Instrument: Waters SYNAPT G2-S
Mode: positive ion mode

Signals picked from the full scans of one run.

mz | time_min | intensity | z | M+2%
230.138 | 3.13 | 4.2e2 | - | -
758.205 | 3.13 | 3.8e2 | - | -
262.982 | 3.15 | 2.7e2 | - | -
218.137 | 3.15 | 2.2e2 | - | -
359.238 | 3.15 | 2.1e2 | - | -
194.116 | 3.15 | 2.0e2 | - | -
149.024 | 3.15 | 1.8e2 | - | -
610.179 | 3.16 | 3.2e2 | - | -
368.426 | 3.16 | 1.4e2 | - | -
694.179 | 3.16 | 1.4e2 | - | -
761.228 | 3.16 | 1.3e2 | - | -
711.208 | 3.18 | 3.8e2 | - | -
225.160 | 3.18 | 1.2e2 | - | -
149.061 | 3.18 | 1.2e2 | - | -
834.241 | 3.20 | 3.4e2 | - | -
375.214 | 3.20 | 1.8e2 | - | -
516.536 | 3.20 | 1.7e2 | - | -
231.123 | 3.20 | 1.4e2 | - | -
487.501 | 3.21 | 4.4e2 | - | -
169.133 | 3.21 | 4.1e2 | - | -
550.624 | 3.21 | 3.3e2 | - | -
126.054 | 3.21 | 2.2e2 | - | -
160.901 | 3.21 | 1.8e2 | - | -
833.248 | 3.23 | 2.8e2 | - | -
760.205 | 3.23 | 2.6e2 | - | -
179.034 | 3.23 | 1.2e2 | - | -
354.284 | 3.26 | 2.8e2 | - | -
138.102 | 3.26 | 1.6e2 | - | -
615.952 | 3.26 | 1.4e2 | - | -
153.139 | 3.26 | 1.2e2 | - | -
752.235 | 3.28 | 2.9e2 | - | -
335.344 | 3.28 | 1.7e2 | - | -
312.191 | 3.28 | 1.6e2 | - | -
711.202 | 3.30 | 2.0e2 | - | -
146.165 | 3.30 | 1.2e2 | - | -
159.007 | 3.31 | 4.1e2 | - | -
199.181 | 3.31 | 1.6e2 | - | -
104.992 | 3.33 | 2.6e2 | - | -
459.468 | 3.33 | 2.6e2 | - | -
213.111 | 3.33 | 2.0e2 | - | -
139.123 | 3.33 | 1.7e2 | - | -
268.297 | 3.35 | 3.6e2 | - | -
280.096 | 3.35 | 2.5e2 | - | -
136.931 | 3.35 | 1.8e2 | - | -
834.253 | 3.35 | 1.7e2 | - | -
392.247 | 3.35 | 1.4e2 | - | -
112.112 | 3.35 | 1.3e2 | - | -
241.273 | 3.35 | 1.3e2 | - | -
681.494 | 3.35 | 1.2e2 | - | -
133.076 | 3.36 | 3.4e2 | - | -
132.020 | 3.36 | 2.9e2 | - | -
120.044 | 3.36 | 1.3e2 | - | -
294.169 | 3.36 | 1.2e2 | - | -
240.984 | 3.38 | 3.2e2 | - | -
346.311 | 3.38 | 1.4e2 | - | -
142.122 | 3.40 | 4.1e2 | - | -
183.193 | 3.40 | 2.5e2 | - | -
149.023 | 3.40 | 1.8e2 | - | -
180.979 | 3.40 | 1.6e2 | - | -
262.979 | 3.40 | 1.5e2 | - | -
612.186 | 3.40 | 1.3e2 | - | -
144.032 | 3.40 | 1.2e2 | - | -
835.228 | 3.42 | 2.3e2 | - | -
761.201 | 3.42 | 1.5e2 | - | -
116.986 | 3.42 | 1.4e2 | - | -
306.302 | 3.43 | 3.8e2 | - | -
165.113 | 3.43 | 2.2e2 | - | -
242.283 | 3.43 | 1.3e2 | - | -
241.270 | 3.45 | 2.9e2 | - | -
170.081 | 3.45 | 2.4e2 | - | -
247.167 | 3.45 | 2.3e2 | - | -
752.224 | 3.45 | 1.8e2 | - | -
199.180 | 3.45 | 1.7e2 | - | -
158.996 | 3.45 | 1.3e2 | - | -
143.030 | 3.47 | 3.5e2 | - | -
262.982 | 3.47 | 2.8e2 | - | -
687.195 | 3.47 | 2.3e2 | - | -
125.071 | 3.47 | 1.5e2 | - | -
312.190 | 3.47 | 1.4e2 | - | -
129.138 | 3.47 | 1.3e2 | - | -
142.035 | 3.48 | 3.1e2 | - | -
217.102 | 3.48 | 2.7e2 | - | -
148.096 | 3.50 | 4.0e2 | - | -
693.175 | 3.50 | 2.6e2 | - | -
226.179 | 3.50 | 1.8e2 | - | -
401.213 | 3.50 | 1.4e2 | - | -
836.232 | 3.50 | 1.3e2 | - | -
126.054 | 3.53 | 2.5e2 | - | -
799.244 | 3.53 | 2.5e2 | - | -
487.499 | 3.53 | 1.5e2 | - | -
349.328 | 3.53 | 1.4e2 | - | -
551.631 | 3.53 | 1.2e2 | - | -
170.128 | 3.55 | 3.7e2 | - | -
169.133 | 3.55 | 3.1e2 | - | -
217.104 | 3.55 | 2.6e2 | - | -
226.107 | 3.55 | 1.9e2 | - | -
139.122 | 3.55 | 1.6e2 | - | -
102.968 | 3.55 | 1.5e2 | - | -
423.197 | 3.55 | 1.4e2 | - | -
126.025 | 3.55 | 1.2e2 | - | -
230.248 | 3.56 | 2.0e2 | - | -
125.106 | 3.56 | 1.5e2 | - | -
100.075 | 3.56 | 1.3e2 | - | -
686.189 | 3.58 | 3.1e2 | - | -
800.244 | 3.58 | 2.0e2 | - | -
149.024 | 3.60 | 2.0e2 | - | -
707.121 | 3.60 | 1.8e2 | - | -
432.841 | 3.62 | 4.3e2 | - | -
439.172 | 3.62 | 2.6e2 | - | -
356.852 | 3.63 | 4.1e2 | - | -
192.906 | 3.63 | 3.5e2 | - | -
112.896 | 3.63 | 3.0e2 | - | -
296.927 | 3.63 | 2.3e2 | - | -
496.898 | 3.63 | 1.7e2 | - | -
762.755 | 3.63 | 1.3e2 | - | -
212.850 | 3.65 | 4.2e2 | - | -
270.830 | 3.65 | 2.6e2 | - | -
779.152 | 3.65 | 2.5e2 | - | -
182.057 | 3.65 | 2.4e2 | - | -
779.140 | 3.67 | 3.5e2 | - | -
781.142 | 3.67 | 3.4e2 | - | -
446.133 | 3.67 | 3.3e2 | - | -
780.150 | 3.67 | 3.2e2 | - | -
221.081 | 3.67 | 3.1e2 | - | -
280.946 | 3.67 | 2.9e2 | - | -
612.176 | 3.67 | 2.7e2 | - | -
233.078 | 3.67 | 1.8e2 | - | -
139.913 | 3.67 | 1.6e2 | - | -
416.865 | 3.68 | 2.7e2 | - | -
156.149 | 3.68 | 1.4e2 | - | -
570.597 | 3.68 | 1.3e2 | - | -
132.056 | 3.68 | 1.2e2 | - | -
459.472 | 3.70 | 4.1e2 | - | -
685.203 | 3.70 | 3.6e2 | - | -
112.112 | 3.70 | 2.5e2 | - | -
360.956 | 3.70 | 2.3e2 | - | -
312.194 | 3.72 | 1.4e2 | - | -
536.163 | 3.72 | 1.4e2 | - | -
751.230 | 3.74 | 4.3e2 | 1 | -
354.284 | 3.74 | 3.0e2 | - | -
388.391 | 3.74 | 2.8e2 | - | -
761.214 | 3.74 | 2.8e2 | - | -
262.981 | 3.74 | 2.3e2 | - | -
694.178 | 3.74 | 1.8e2 | - | -
145.049 | 3.75 | 3.2e2 | - | -
189.113 | 3.75 | 1.4e2 | - | -
516.535 | 3.75 | 1.3e2 | - | -
834.236 | 3.77 | 4.1e2 | - | -
169.985 | 3.80 | 2.3e2 | - | -
226.106 | 3.80 | 2.3e2 | - | -
158.996 | 3.80 | 1.5e2 | - | -
199.190 | 3.80 | 1.3e2 | - | -
201.933 | 3.82 | 3.6e2 | - | -
332.955 | 3.82 | 1.6e2 | - | -
204.996 | 3.82 | 1.6e2 | - | -
164.070 | 3.83 | 4.5e2 | - | -
209.167 | 3.83 | 1.4e2 | - | -
171.149 | 3.85 | 4.1e2 | - | -
159.008 | 3.85 | 3.0e2 | - | -
194.117 | 3.85 | 2.6e2 | - | -
799.243 | 3.85 | 2.6e2 | - | -
142.034 | 3.85 | 2.6e2 | - | -
711.202 | 3.85 | 2.2e2 | - | -
144.031 | 3.85 | 1.6e2 | - | -
230.247 | 3.85 | 1.6e2 | - | -
114.091 | 3.85 | 1.5e2 | - | -
320.294 | 3.85 | 1.4e2 | - | -
551.631 | 3.85 | 1.3e2 | - | -
102.967 | 3.85 | 1.3e2 | - | -
156.065 | 3.87 | 4.1e2 | - | -
132.101 | 3.87 | 3.6e2 | - | -
751.223 | 3.87 | 3.5e2 | - | -
125.024 | 3.87 | 3.0e2 | - | -
170.129 | 3.87 | 2.9e2 | - | -
335.340 | 3.87 | 1.2e2 | - | -
129.138 | 3.88 | 2.0e2 | - | -
148.087 | 3.88 | 1.7e2 | - | -
610.181 | 3.90 | 3.0e2 | - | -
159.006 | 3.90 | 2.9e2 | - | -
170.080 | 3.90 | 2.0e2 | - | -
199.180 | 3.90 | 2.0e2 | - | -
125.107 | 3.90 | 2.0e2 | - | -
687.202 | 3.90 | 1.9e2 | - | -
429.233 | 3.90 | 1.3e2 | - | -
212.101 | 3.92 | 3.8e2 | - | -
226.107 | 3.92 | 3.3e2 | - | -
752.237 | 3.92 | 2.3e2 | - | -
570.596 | 3.92 | 1.4e2 | - | -
487.503 | 3.94 | 3.9e2 | - | -
212.238 | 3.94 | 3.7e2 | - | -
779.151 | 3.94 | 1.6e2 | - | -
176.875 | 3.94 | 1.4e2 | - | -
694.181 | 3.94 | 1.3e2 | - | -
686.199 | 3.95 | 4.3e2 | - | -
836.236 | 3.95 | 2.4e2 | - | -
143.030 | 3.95 | 2.3e2 | - | -
194.153 | 3.95 | 2.2e2 | - | -
166.097 | 3.95 | 1.9e2 | - | -
214.952 | 3.95 | 1.7e2 | - | -
173.079 | 3.95 | 1.2e2 | - | -
